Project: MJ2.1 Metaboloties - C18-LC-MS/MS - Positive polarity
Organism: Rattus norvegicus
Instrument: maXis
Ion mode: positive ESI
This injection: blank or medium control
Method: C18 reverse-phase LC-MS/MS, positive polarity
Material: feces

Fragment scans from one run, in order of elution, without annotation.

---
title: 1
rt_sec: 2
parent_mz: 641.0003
mz: [622.013, 602.023, 582.007, 557.965, 540.008, 535.255, 491.137, 431.108, 394.855, 392.205, 358.216, 333.954, 271.017, 169.056]
I: [18, 100, 15, 13, 14, 14, 15, 13, 13, 15, 13, 13, 18, 14]

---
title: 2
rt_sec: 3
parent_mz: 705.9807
mz: [705.976, 685.974, 658.024, 645.012, 644.006, 637.980, 622.012, 603.025, 602.018, 586.383, 582.012, 516.793, 289.957, 84.079]
I: [100, 13, 13, 22, 35, 18, 17, 12, 62, 11, 22, 12, 12, 14]

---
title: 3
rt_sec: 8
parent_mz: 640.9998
mz: [637.988, 603.027, 602.021, 542.951, 540.018, 450.040, 394.879, 329.937, 316.933, 314.959, 307.989, 296.990, 200.012, 149.018]
I: [16, 28, 100, 15, 14, 13, 12, 11, 12, 14, 12, 12, 16, 14]

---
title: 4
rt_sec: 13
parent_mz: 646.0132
mz: [646.015, 644.321, 644.009, 536.098, 531.064, 521.214, 505.762, 474.723, 401.409, 314.884, 302.954, 288.916, 199.001, 147.114]
I: [9, 9, 100, 8, 7, 7, 8, 9, 7, 9, 9, 10, 10, 8]

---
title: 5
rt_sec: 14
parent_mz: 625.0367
mz: [623.031, 622.028, 559.018, 558.015, 541.006, 540.005, 477.987, 475.992, 455.984, 415.971, 413.974, 393.969, 351.962, 331.953]
I: [32, 100, 1, 4, 4, 15, 5, 4, 3, 2, 3, 4, 2, 2]

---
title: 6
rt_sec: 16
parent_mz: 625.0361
mz: [623.030, 622.028, 558.015, 541.006, 540.005, 477.988, 475.993, 455.985, 415.971, 413.976, 393.970, 351.962, 331.953, 289.944]
I: [33, 100, 5, 4, 16, 6, 4, 4, 3, 3, 5, 2, 3, 2]

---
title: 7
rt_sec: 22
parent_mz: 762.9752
mz: [740.960, 739.965, 738.950, 723.978, 722.982, 721.953, 713.977, 695.969, 679.943, 677.964, 602.022, 582.016, 564.032, 455.982]
I: [21, 100, 23, 18, 17, 26, 27, 63, 17, 68, 37, 18, 21, 26]

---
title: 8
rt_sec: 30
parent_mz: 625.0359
mz: [623.030, 622.029, 558.016, 541.008, 540.005, 477.988, 475.993, 455.986, 415.970, 413.977, 393.970, 331.952, 290.927, 289.943]
I: [38, 100, 5, 4, 16, 6, 4, 3, 2, 2, 4, 3, 2, 2]

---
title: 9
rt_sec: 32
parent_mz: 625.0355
mz: [623.031, 622.028, 558.015, 541.008, 540.005, 477.989, 475.993, 455.985, 415.972, 413.976, 393.970, 353.953, 351.959, 331.953]
I: [34, 100, 5, 4, 13, 7, 3, 4, 3, 2, 5, 2, 2, 3]

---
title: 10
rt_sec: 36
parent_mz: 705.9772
mz: [705.981, 690.990, 688.007, 685.973, 659.967, 644.005, 637.967, 622.026, 603.026, 602.024, 582.004, 395.895, 194.946, 140.984]
I: [89, 16, 13, 14, 15, 27, 14, 23, 16, 100, 13, 11, 11, 16]

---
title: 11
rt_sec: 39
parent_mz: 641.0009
mz: [622.017, 604.014, 602.021, 599.984, 518.021, 478.908, 469.823, 455.970, 413.787, 373.787, 346.817, 304.867, 291.975, 129.921]
I: [36, 21, 100, 22, 31, 22, 26, 22, 23, 23, 20, 23, 22, 28]

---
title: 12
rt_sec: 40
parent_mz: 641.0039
mz: [605.965, 603.031, 602.720, 602.015, 548.901, 540.006, 521.986, 514.207, 458.149, 393.955, 360.029, 285.997, 267.956, 227.996]
I: [17, 25, 25, 100, 18, 31, 19, 17, 17, 17, 22, 24, 18, 18]

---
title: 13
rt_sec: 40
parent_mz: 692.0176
mz: [650.979, 649.987, 622.030, 602.477, 602.021, 540.009, 534.800, 477.982, 393.963, 373.657, 371.006, 299.046, 267.852, 176.020]
I: [31, 19, 60, 19, 68, 100, 17, 22, 20, 18, 16, 15, 23, 16]

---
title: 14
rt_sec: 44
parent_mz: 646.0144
mz: [646.024, 644.009, 637.770, 602.019, 567.052, 520.370, 474.454, 469.160, 430.032, 420.414, 416.355, 409.974, 336.174, 319.195]
I: [9, 100, 9, 11, 8, 13, 8, 9, 8, 7, 9, 8, 9, 7]

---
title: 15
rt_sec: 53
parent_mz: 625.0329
mz: [623.030, 622.028, 558.015, 541.007, 540.005, 477.988, 475.992, 455.985, 415.972, 413.976, 393.969, 351.959, 331.953, 289.942]
I: [33, 100, 6, 3, 15, 6, 4, 3, 3, 3, 5, 2, 2, 2]

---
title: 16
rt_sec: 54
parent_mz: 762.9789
mz: [740.960, 739.967, 722.965, 721.947, 713.987, 695.977, 677.965, 620.969, 602.023, 569.934, 540.000, 519.986, 477.991, 457.990]
I: [38, 63, 30, 53, 21, 65, 100, 18, 56, 18, 19, 22, 21, 20]

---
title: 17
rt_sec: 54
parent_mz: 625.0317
mz: [623.031, 622.028, 559.019, 558.016, 541.008, 540.005, 477.988, 475.992, 455.986, 415.972, 413.976, 393.972, 331.953, 245.937]
I: [35, 100, 1, 4, 4, 14, 5, 4, 3, 3, 3, 4, 2, 1]

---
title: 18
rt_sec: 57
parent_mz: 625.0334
mz: [623.031, 622.029, 558.015, 541.008, 540.005, 477.988, 475.992, 455.987, 415.972, 413.976, 393.969, 351.958, 331.953, 289.942]
I: [34, 100, 4, 4, 14, 6, 4, 3, 2, 3, 4, 2, 4, 2]

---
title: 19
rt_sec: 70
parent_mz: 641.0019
mz: [641.007, 637.990, 631.497, 622.023, 604.014, 602.018, 582.012, 562.441, 458.992, 453.990, 447.943, 351.960, 313.935, 289.000]
I: [24, 28, 22, 27, 24, 100, 29, 25, 21, 32, 21, 21, 23, 21]

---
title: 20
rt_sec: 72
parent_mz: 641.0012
mz: [620.964, 603.039, 602.021, 582.008, 570.086, 540.003, 534.396, 519.997, 487.838, 476.149, 455.980, 448.827, 411.840, 171.138]
I: [50, 26, 100, 29, 27, 52, 26, 26, 26, 33, 25, 28, 25, 27]

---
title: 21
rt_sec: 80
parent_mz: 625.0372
mz: [623.030, 622.028, 559.019, 558.016, 541.006, 540.004, 477.988, 475.992, 455.988, 415.971, 413.977, 393.970, 331.953, 289.943]
I: [35, 100, 2, 5, 3, 17, 6, 5, 3, 3, 3, 5, 2, 2]

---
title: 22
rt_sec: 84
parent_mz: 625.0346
mz: [623.031, 622.028, 558.014, 541.006, 540.005, 477.988, 475.992, 455.986, 415.972, 413.975, 393.970, 351.958, 333.949, 331.952]
I: [33, 100, 4, 3, 13, 5, 4, 4, 3, 2, 5, 2, 1, 3]

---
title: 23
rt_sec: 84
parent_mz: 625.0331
mz: [623.031, 622.028, 558.016, 541.007, 540.005, 477.988, 475.994, 455.987, 415.970, 413.976, 393.969, 351.959, 331.953, 289.942]
I: [35, 100, 5, 4, 14, 7, 4, 4, 2, 2, 4, 2, 2, 2]

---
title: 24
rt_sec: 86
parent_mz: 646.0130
mz: [646.008, 644.013, 590.888, 560.942, 555.409, 540.022, 511.411, 450.766, 419.884, 360.897, 329.161, 270.995, 240.995, 163.033]
I: [12, 100, 8, 9, 10, 8, 10, 8, 9, 11, 8, 8, 9, 9]

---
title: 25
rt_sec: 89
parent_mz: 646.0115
mz: [644.008, 642.253, 623.999, 602.022, 543.006, 503.466, 486.473, 483.828, 479.957, 460.975, 451.949, 420.381, 370.986, 295.194]
I: [100, 8, 8, 12, 8, 8, 10, 10, 10, 11, 8, 8, 8, 8]

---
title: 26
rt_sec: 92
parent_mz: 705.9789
mz: [705.978, 691.004, 685.978, 667.873, 645.008, 644.003, 622.029, 617.965, 603.032, 602.020, 569.834, 554.781, 494.128, 172.099]
I: [70, 10, 24, 26, 12, 32, 13, 14, 12, 100, 10, 10, 10, 10]

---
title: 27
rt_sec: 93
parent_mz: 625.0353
mz: [623.031, 622.028, 558.015, 541.007, 540.005, 478.988, 477.989, 475.993, 455.986, 415.969, 413.975, 393.970, 351.959, 331.954]
I: [32, 100, 5, 4, 15, 2, 6, 4, 3, 2, 3, 5, 2, 2]

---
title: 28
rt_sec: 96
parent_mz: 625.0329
mz: [623.031, 622.029, 558.014, 541.007, 540.004, 477.987, 475.991, 455.984, 415.971, 413.976, 393.970, 351.960, 331.954, 125.991]
I: [32, 100, 6, 3, 13, 6, 4, 3, 3, 3, 4, 2, 3, 2]

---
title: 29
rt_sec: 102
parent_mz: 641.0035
mz: [623.988, 622.008, 602.020, 562.008, 540.001, 517.999, 419.933, 370.385, 317.004, 294.955, 270.975, 238.941, 183.952, 127.991]
I: [18, 18, 100, 23, 24, 16, 16, 20, 16, 16, 17, 17, 18, 16]

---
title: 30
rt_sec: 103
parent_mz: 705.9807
mz: [705.977, 690.003, 677.981, 644.004, 642.017, 622.026, 603.014, 602.019, 582.012, 540.003, 476.982, 396.766, 382.353, 86.097]
I: [100, 14, 31, 38, 20, 37, 19, 83, 21, 23, 16, 19, 15, 15]

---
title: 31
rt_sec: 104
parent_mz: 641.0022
mz: [622.024, 604.027, 602.017, 582.023, 562.010, 534.795, 516.725, 499.997, 470.728, 331.220, 258.924, 189.965, 123.049, 110.983]
I: [14, 18, 100, 29, 17, 14, 14, 13, 15, 13, 13, 13, 17, 17]

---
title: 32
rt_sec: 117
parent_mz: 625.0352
mz: [623.031, 622.028, 558.016, 541.008, 540.005, 477.988, 475.992, 455.987, 415.973, 413.977, 393.970, 351.959, 331.954, 274.931]
I: [34, 100, 4, 4, 12, 6, 4, 3, 2, 3, 3, 1, 2, 1]

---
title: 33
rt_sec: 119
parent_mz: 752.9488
mz: [731.936, 730.954, 729.931, 713.914, 711.928, 709.929, 705.982, 644.002, 622.032, 602.012, 601.237, 540.001, 501.999, 129.053]
I: [12, 12, 22, 19, 21, 16, 42, 14, 12, 26, 12, 14, 13, 100]

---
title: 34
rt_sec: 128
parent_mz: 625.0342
mz: [623.031, 622.028, 558.013, 541.006, 540.005, 477.988, 475.992, 455.985, 415.972, 413.976, 393.970, 351.958, 331.953, 289.943]
I: [34, 100, 5, 4, 14, 7, 4, 4, 3, 2, 4, 2, 3, 2]

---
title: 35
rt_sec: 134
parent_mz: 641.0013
mz: [638.998, 637.983, 603.018, 602.019, 582.017, 539.998, 474.298, 460.985, 433.282, 393.977, 370.933, 351.986, 308.000, 127.987]
I: [11, 14, 20, 100, 23, 19, 16, 11, 13, 15, 11, 13, 11, 11]

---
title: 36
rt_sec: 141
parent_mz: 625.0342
mz: [623.030, 622.028, 558.015, 541.008, 540.004, 478.988, 477.989, 475.994, 455.986, 415.974, 413.976, 393.969, 351.960, 331.953]
I: [34, 100, 5, 4, 13, 2, 5, 4, 3, 2, 3, 4, 2, 3]

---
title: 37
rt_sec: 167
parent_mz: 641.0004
mz: [622.032, 617.966, 603.031, 602.019, 583.114, 582.010, 542.009, 516.934, 496.556, 476.353, 455.992, 453.992, 288.993, 175.075]
I: [23, 12, 16, 100, 12, 11, 15, 11, 14, 11, 21, 13, 14, 11]

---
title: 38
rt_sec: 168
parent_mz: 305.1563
mz: [305.154, 274.949, 259.126, 241.054, 219.923, 212.949, 192.889, 189.040, 163.028, 158.924, 141.022, 137.007, 125.090, 94.058]
I: [100, 8, 9, 8, 7, 8, 8, 8, 7, 9, 7, 8, 10, 7]

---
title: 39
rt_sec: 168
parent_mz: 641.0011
mz: [622.025, 603.024, 602.021, 582.007, 540.004, 517.993, 517.892, 511.384, 396.833, 395.998, 382.365, 268.940, 212.920, 186.963]
I: [13, 20, 100, 17, 30, 18, 13, 13, 13, 13, 13, 14, 15, 17]

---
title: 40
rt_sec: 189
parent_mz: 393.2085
mz: [393.210, 391.198, 355.951, 329.175, 327.997, 309.362, 257.015, 177.901, 172.098, 157.015, 140.984, 122.994, 87.044, 72.942]
I: [100, 10, 9, 11, 8, 8, 8, 8, 18, 9, 9, 8, 8, 9]

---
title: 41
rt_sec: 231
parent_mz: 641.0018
mz: [622.035, 603.026, 602.021, 601.671, 582.019, 562.009, 540.010, 497.604, 452.926, 331.958, 322.931, 321.020, 287.104, 115.962]
I: [20, 25, 100, 12, 12, 12, 11, 12, 11, 11, 11, 11, 12, 10]

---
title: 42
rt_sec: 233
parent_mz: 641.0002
mz: [637.973, 603.020, 602.019, 597.977, 582.016, 562.004, 539.998, 518.000, 470.845, 457.989, 416.956, 316.969, 160.968, 144.065]
I: [12, 28, 100, 12, 27, 22, 13, 13, 12, 12, 13, 14, 12, 13]

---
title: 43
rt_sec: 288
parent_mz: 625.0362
mz: [623.031, 622.029, 558.015, 541.007, 540.005, 477.989, 475.993, 455.987, 415.970, 413.976, 393.970, 331.953, 289.943, 287.947]
I: [30, 100, 5, 3, 15, 8, 4, 4, 3, 3, 4, 3, 2, 2]

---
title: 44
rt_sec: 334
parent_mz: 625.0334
mz: [623.032, 622.028, 558.015, 541.008, 540.005, 477.988, 475.992, 455.986, 415.973, 413.978, 393.969, 351.962, 331.954, 289.945]
I: [30, 100, 4, 6, 12, 5, 4, 3, 2, 2, 4, 2, 2, 2]

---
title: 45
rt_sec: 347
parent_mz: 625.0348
mz: [623.031, 622.029, 558.017, 541.006, 540.005, 477.989, 475.993, 455.985, 415.974, 413.976, 393.969, 351.960, 331.951, 289.942]
I: [37, 100, 4, 3, 17, 7, 4, 4, 2, 3, 5, 2, 3, 3]

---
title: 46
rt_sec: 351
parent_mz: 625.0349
mz: [623.030, 622.028, 558.016, 541.007, 540.004, 477.988, 475.992, 455.986, 415.972, 413.976, 393.969, 351.960, 331.953, 269.938]
I: [33, 100, 5, 5, 14, 7, 5, 5, 3, 4, 5, 2, 2, 2]

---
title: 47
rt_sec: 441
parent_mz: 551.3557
mz: [551.350, 506.178, 435.832, 395.967, 394.994, 342.948, 325.173, 306.046, 295.058, 293.251, 125.993, 125.064, 103.056, 97.995]
I: [100, 12, 12, 11, 10, 11, 10, 10, 11, 10, 11, 11, 11, 13]

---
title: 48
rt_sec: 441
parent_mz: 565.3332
mz: [565.331, 563.344, 500.736, 451.007, 383.105, 323.143, 296.987, 259.837, 211.998, 208.932, 189.016, 185.046, 164.925, 132.987]
I: [100, 9, 8, 8, 10, 8, 8, 10, 8, 8, 8, 8, 10, 8]

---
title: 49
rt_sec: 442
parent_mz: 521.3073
mz: [521.307, 463.305, 352.046, 336.152, 335.263, 318.897, 290.059, 257.111, 254.944, 237.931, 222.062, 164.928, 158.038, 135.082]
I: [100, 11, 9, 8, 9, 8, 9, 8, 8, 8, 13, 19, 9, 8]

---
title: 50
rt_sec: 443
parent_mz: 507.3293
mz: [507.330, 422.140, 397.805, 339.203, 281.262, 250.891, 230.903, 224.018, 194.938, 170.967, 149.127, 140.994, 107.969, 85.973]
I: [100, 13, 11, 11, 12, 11, 11, 10, 10, 10, 12, 10, 11, 14]

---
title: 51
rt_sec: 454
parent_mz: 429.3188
mz: [429.319, 355.215, 326.957, 321.095, 314.916, 312.302, 311.296, 294.874, 274.940, 243.086, 175.033, 168.006, 111.121, 108.050]
I: [100, 9, 7, 6, 6, 6, 13, 6, 6, 6, 7, 8, 6, 8]

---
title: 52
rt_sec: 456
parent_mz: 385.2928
mz: [385.290, 359.260, 324.327, 238.060, 234.122, 217.136, 196.098, 175.920, 142.939, 132.974, 130.087, 122.978, 97.993, 84.960]
I: [100, 8, 14, 8, 8, 8, 8, 8, 9, 10, 9, 9, 10, 15]

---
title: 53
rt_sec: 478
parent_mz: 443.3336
mz: [443.332, 317.139, 302.875, 254.101, 232.913, 231.873, 192.975, 191.184, 170.084, 164.934, 147.056, 137.035, 128.978, 126.002]
I: [100, 10, 9, 10, 10, 11, 11, 9, 9, 11, 10, 9, 9, 10]

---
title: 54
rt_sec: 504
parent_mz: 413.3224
mz: [413.325, 368.144, 347.807, 320.027, 310.066, 306.115, 257.104, 247.023, 236.889, 222.008, 192.029, 139.025, 126.075, 87.046]
I: [100, 13, 10, 11, 10, 8, 8, 10, 10, 10, 10, 10, 8, 13]

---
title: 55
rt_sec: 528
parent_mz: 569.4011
mz: [569.403, 446.716, 425.013, 419.966, 284.291, 259.024, 217.103, 203.052, 185.041, 184.922, 184.888, 164.119, 158.964, 130.092]
I: [100, 7, 8, 8, 8, 6, 7, 7, 6, 7, 11, 7, 6, 8]

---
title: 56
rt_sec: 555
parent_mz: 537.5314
mz: [537.539, 382.037, 331.224, 299.307, 284.280, 283.286, 282.278, 281.293, 271.929, 242.849, 216.138, 204.124, 202.081, 161.024]
I: [6, 5, 6, 12, 6, 24, 100, 17, 6, 7, 6, 6, 6, 6]

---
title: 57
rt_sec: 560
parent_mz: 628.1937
mz: [371.100, 359.031, 357.066, 356.074, 355.070, 301.059, 300.061, 299.060, 285.010, 281.050, 266.997, 225.042, 223.065, 149.044]
I: [25, 37, 39, 45, 100, 31, 38, 51, 35, 31, 28, 46, 67, 23]

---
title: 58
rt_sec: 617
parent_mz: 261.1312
mz: [261.130, 259.115, 235.161, 228.892, 215.154, 200.913, 188.928, 176.102, 149.132, 136.093, 124.087, 121.065, 117.046, 105.045]
I: [100, 18, 16, 14, 14, 12, 15, 14, 14, 14, 21, 16, 13, 13]

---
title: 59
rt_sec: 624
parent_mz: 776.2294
mz: [445.123, 371.100, 360.030, 359.028, 357.068, 356.067, 355.069, 341.017, 301.065, 299.060, 285.008, 266.996, 225.042, 223.062]
I: [25, 28, 21, 25, 24, 38, 100, 18, 17, 29, 19, 22, 19, 28]

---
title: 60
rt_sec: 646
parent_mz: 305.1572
mz: [305.158, 303.143, 219.150, 198.135, 196.886, 191.091, 190.942, 184.071, 182.945, 158.974, 158.067, 134.943, 128.999, 104.915]
I: [100, 9, 10, 8, 9, 9, 9, 10, 13, 8, 16, 9, 8, 10]

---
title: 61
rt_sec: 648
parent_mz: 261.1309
mz: [261.130, 259.110, 242.077, 235.106, 216.150, 215.093, 202.099, 192.084, 149.081, 145.076, 144.082, 131.064, 121.039, 109.071]
I: [100, 12, 10, 9, 10, 10, 15, 9, 10, 12, 11, 9, 10, 9]

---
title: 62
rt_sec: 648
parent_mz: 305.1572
mz: [305.157, 303.139, 289.126, 234.119, 220.872, 204.141, 181.052, 178.982, 160.097, 136.085, 131.091, 124.114, 118.946, 113.062]
I: [100, 15, 7, 7, 8, 7, 7, 6, 7, 7, 7, 6, 6, 9]
